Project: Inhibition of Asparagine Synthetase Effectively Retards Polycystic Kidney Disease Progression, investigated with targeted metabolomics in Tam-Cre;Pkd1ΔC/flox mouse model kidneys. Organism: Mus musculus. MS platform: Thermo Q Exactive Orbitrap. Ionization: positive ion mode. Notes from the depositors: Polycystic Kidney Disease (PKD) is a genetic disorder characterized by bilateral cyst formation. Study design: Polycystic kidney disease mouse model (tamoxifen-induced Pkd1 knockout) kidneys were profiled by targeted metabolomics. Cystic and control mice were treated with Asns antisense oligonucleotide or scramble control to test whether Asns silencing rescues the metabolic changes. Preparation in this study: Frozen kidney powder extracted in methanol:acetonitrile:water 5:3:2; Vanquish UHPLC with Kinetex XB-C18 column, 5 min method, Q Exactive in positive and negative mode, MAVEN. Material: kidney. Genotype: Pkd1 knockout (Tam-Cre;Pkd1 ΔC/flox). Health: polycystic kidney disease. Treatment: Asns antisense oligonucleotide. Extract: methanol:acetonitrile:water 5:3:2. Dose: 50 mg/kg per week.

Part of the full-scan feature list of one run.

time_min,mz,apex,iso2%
2.16,705.382,6.7e4,-
2.16,437.193,9.5e5,-
2.16,460.269,8.7e5,-
2.16,790.539,6.2e5,-
2.16,594.377,4.8e5,-
2.16,656.401,3.5e5,-
2.16,700.427,3.3e5,-
2.16,177.055,2.5e5,-
2.16,149.023,2.4e5,-
2.16,151.112,2.3e5,-
2.16,223.096,1.7e5,-
2.16,177.127,1.7e5,-
2.16,281.138,1.6e5,-
2.16,254.284,1.2e5,-
2.16,255.582,1.2e5,-
2.16,255.195,1.0e5,-
2.16,284.295,9.9e4,-
2.16,92.286,8.1e4,-
2.16,594.321,7.7e4,-
2.16,235.069,5.8e4,-
2.17,790.575,5.8e5,-
2.17,103.087,2.9e5,-
2.17,612.374,2.5e5,-
2.17,295.190,1.9e5,-
2.17,804.554,1.7e5,-
2.17,271.188,1.7e5,-
2.17,249.206,1.5e5,-
2.17,256.300,1.4e5,-
2.17,82.281,1.4e5,-
2.17,297.242,1.3e5,-
2.17,272.295,9.7e4,-
2.17,412.242,9.1e4,-
2.17,786.541,8.7e4,-
2.17,227.201,7.6e4,-
2.17,816.581,6.7e4,-
2.17,860.611,6.2e4,-
2.17,394.316,6.2e4,-
2.17,771.564,5.3e4,-
2.17,74.060,5.0e5,-
2.17,76.039,3.3e5,-
